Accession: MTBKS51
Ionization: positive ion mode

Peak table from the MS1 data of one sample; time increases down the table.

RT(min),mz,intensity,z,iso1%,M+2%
17.76,421.340,1.2e2,-,-,-
17.76,453.400,1.2e2,-,-,-
17.76,499.389,1.2e2,-,-,-
17.76,422.358,9.0e1,-,-,-
17.76,395.328,8.5e1,-,-,-
17.76,533.351,7.5e1,-,-,-
17.76,717.544,7.2e1,-,-,-
17.76,583.578,7.1e1,-,-,-
17.76,457.341,6.3e1,-,-,-
17.76,513.507,5.3e1,-,-,-
17.77,525.495,1.4e2,-,-,-
17.77,539.516,1.4e2,-,-,-
17.77,559.475,1.2e2,-,-,-
17.77,643.554,1.2e2,-,-,-
17.77,447.355,1.2e2,-,-,-
17.77,335.273,1.2e2,-,-,-
17.77,569.455,1.0e2,-,-,-
17.77,689.518,9.0e1,-,-,-
17.77,704.521,6.8e1,-,-,-
17.77,692.574,6.1e1,-,-,-
17.78,672.618,1.4e2,-,-,-
17.78,481.433,1.4e2,-,-,-
17.78,619.569,1.4e2,-,-,-
17.78,451.390,1.3e2,-,-,-
17.78,678.659,1.2e2,-,-,-
17.78,433.342,1.1e2,-,-,-
17.78,431.320,9.7e1,-,-,-
17.78,437.374,9.7e1,-,-,-
17.78,675.628,8.7e1,-,-,-
17.78,460.375,7.8e1,-,-,-
17.78,420.339,7.4e1,-,-,-
17.78,711.590,6.5e1,-,-,-
17.78,687.628,6.4e1,-,-,-
17.78,610.171,6.3e1,-,-,-
17.78,691.663,6.2e1,-,-,-
17.78,472.371,5.6e1,-,-,-
17.78,487.377,1.4e2,-,-,-
17.78,658.489,1.3e2,-,-,-
17.78,461.367,1.2e2,-,-,-
17.78,671.581,1.0e2,-,-,-
17.78,541.432,9.8e1,-,-,-
17.78,540.423,8.5e1,-,-,-
17.78,500.402,7.8e1,-,-,-
17.78,644.478,7.0e1,-,-,-
17.78,908.224,5.0e1,-,-,-
17.79,712.605,1.2e2,-,-,-
17.79,449.368,1.1e2,-,-,-
17.79,411.354,9.6e1,-,-,-
17.79,583.459,8.7e1,-,-,-
17.79,716.681,7.1e1,-,-,-
17.80,484.815,7.1e1,-,-,-
17.81,445.782,1.2e2,-,-,-
17.82,115.967,1.4e2,-,-,-
17.82,104.010,1.0e2,-,-,-
17.83,195.992,8.2e1,-,-,-
17.83,201.978,7.4e1,-,-,-
17.83,137.967,7.7e1,-,-,-
17.84,170.966,7.9e1,-,-,-
17.86,394.764,4.2e1,-,-,-
17.87,130.010,1.2e2,-,-,-
17.87,200.995,6.8e1,-,-,-
17.87,163.992,5.8e1,-,-,-
17.88,303.882,1.3e2,-,-,-
17.88,277.859,1.1e2,-,-,-
17.88,156.973,9.4e1,-,-,-
17.88,109.021,5.3e1,-,-,-
17.88,330.872,4.4e1,-,-,-
17.88,171.994,1.2e2,-,-,-
17.88,289.858,9.8e1,-,-,-
17.88,155.986,7.5e1,-,-,-
17.88,112.961,6.4e1,-,-,-
17.88,102.014,5.4e1,-,-,-
17.89,294.859,1.4e2,-,-,-
17.89,247.937,5.4e1,-,-,-
17.89,105.963,5.1e1,-,-,-
17.89,512.804,4.0e1,-,-,-
17.90,301.884,6.2e1,-,-,-
17.90,146.978,5.6e1,-,-,-
17.90,152.956,5.5e1,-,-,-
17.90,176.975,3.8e1,-,-,-
17.90,373.781,3.3e1,-,-,-
17.91,275.886,1.1e2,-,-,-
17.91,305.874,6.1e1,-,-,-
17.91,153.002,5.3e1,-,-,-
17.91,488.700,3.3e1,-,-,-
17.92,416.782,3.7e1,-,-,-
17.92,143.044,3.7e1,-,-,-
17.92,525.705,3.3e1,-,-,-
17.93,110.521,9.6e1,-,-,-
17.93,247.943,7.1e1,-,-,-
17.93,263.866,6.4e1,-,-,-
17.93,301.890,5.7e1,-,-,-
17.93,597.633,4.1e1,-,-,-
17.93,131.972,3.5e1,-,-,-
17.93,127.968,3.5e1,-,-,-
17.94,147.970,1.3e2,-,-,-
17.94,297.880,1.3e2,-,-,-
17.94,453.772,7.1e1,-,-,-
17.94,270.886,5.8e1,-,-,-
17.94,404.793,5.0e1,-,-,-
17.94,512.808,5.0e1,-,-,-
17.94,169.979,1.1e2,-,-,-
17.94,259.889,1.0e2,-,-,-
17.94,254.858,7.8e1,-,-,-
17.94,371.785,6.3e1,-,-,-
17.94,138.996,5.4e1,-,-,-
17.95,408.779,1.4e2,-,-,-
17.95,145.935,6.8e1,-,-,-
17.97,114.968,1.2e2,-,-,-
17.97,288.884,7.0e1,-,-,-
17.97,271.891,5.2e1,-,-,-
17.97,481.713,3.8e1,1,49,-
17.97,136.463,3.4e1,-,-,-
17.98,183.987,8.1e1,-,-,-
17.98,247.940,7.1e1,-,-,-
17.98,509.709,4.9e1,1,29,-
17.99,115.968,7.4e1,-,-,-
17.99,361.791,4.0e1,-,-,-
17.99,140.961,4.6e1,-,-,-
17.99,270.880,3.8e1,-,-,-
18.00,271.883,4.4e1,-,-,-
18.01,480.707,7.6e1,-,-,-
18.01,156.974,7.3e1,-,-,-
18.02,275.889,6.6e1,-,-,-
18.02,129.959,3.3e1,-,-,-
18.03,318.790,7.5e1,-,-,-
18.03,165.986,3.8e1,-,-,-
18.03,223.989,3.6e1,-,-,-
18.04,288.890,5.3e1,-,-,-
18.04,140.955,4.4e1,-,-,-
18.04,190.984,3.6e1,-,-,-
18.05,112.960,4.9e1,-,-,-
18.05,303.884,7.2e1,-,-,-
18.05,244.866,5.8e1,-,-,-
18.06,263.863,5.3e1,-,-,-
18.08,303.880,6.0e1,-,-,-
18.08,117.934,3.4e1,-,-,-
18.08,155.991,3.3e1,-,-,-
18.09,156.972,5.5e1,-,-,-
18.10,139.966,1.1e2,-,-,-
18.10,244.869,3.6e1,-,-,-
18.11,143.961,8.4e1,-,-,-
18.11,247.940,4.0e1,-,-,-
18.11,299.884,3.5e1,-,-,-
18.16,169.979,3.6e1,-,-,-
18.17,276.894,4.5e1,-,-,-
18.21,263.864,3.8e1,-,-,-
18.21,259.889,3.7e1,-,-,-
18.21,117.937,3.6e1,-,-,-
18.24,182.979,1.2e2,-,-,-
18.26,408.778,3.5e1,-,-,-
18.28,182.984,1.0e2,-,-,-
18.28,111.971,5.6e1,-,-,-
18.29,102.012,3.2e1,-,-,-
18.30,139.966,7.2e1,-,-,-
18.32,102.014,3.6e1,-,-,-
18.38,149.956,3.5e1,-,-,-
18.41,154.977,3.7e1,-,-,-
18.41,287.889,3.2e1,-,-,-
18.42,114.965,3.9e1,-,-,-
18.42,117.935,3.8e1,-,-,-
18.45,186.960,5.0e1,-,-,-
18.46,246.859,5.4e1,-,-,-
18.60,258.883,4.1e1,-,-,-
18.67,146.939,5.1e1,-,-,-
18.73,158.002,3.3e1,-,-,-
18.76,146.938,5.0e1,-,-,-
18.81,186.958,3.9e1,-,-,-
18.82,182.971,3.2e1,-,-,-
18.84,106.993,3.2e1,-,-,-
18.85,143.962,4.8e1,-,-,-
18.85,128.951,4.7e1,-,-,-
18.86,139.964,3.5e1,-,-,-
18.92,146.938,5.2e1,-,-,-
19.27,163.939,3.2e1,-,-,-
19.31,146.936,4.5e1,-,-,-
19.32,186.960,3.3e1,-,-,-
19.33,145.931,5.2e1,-,-,-
19.33,128.951,4.4e1,-,-,-
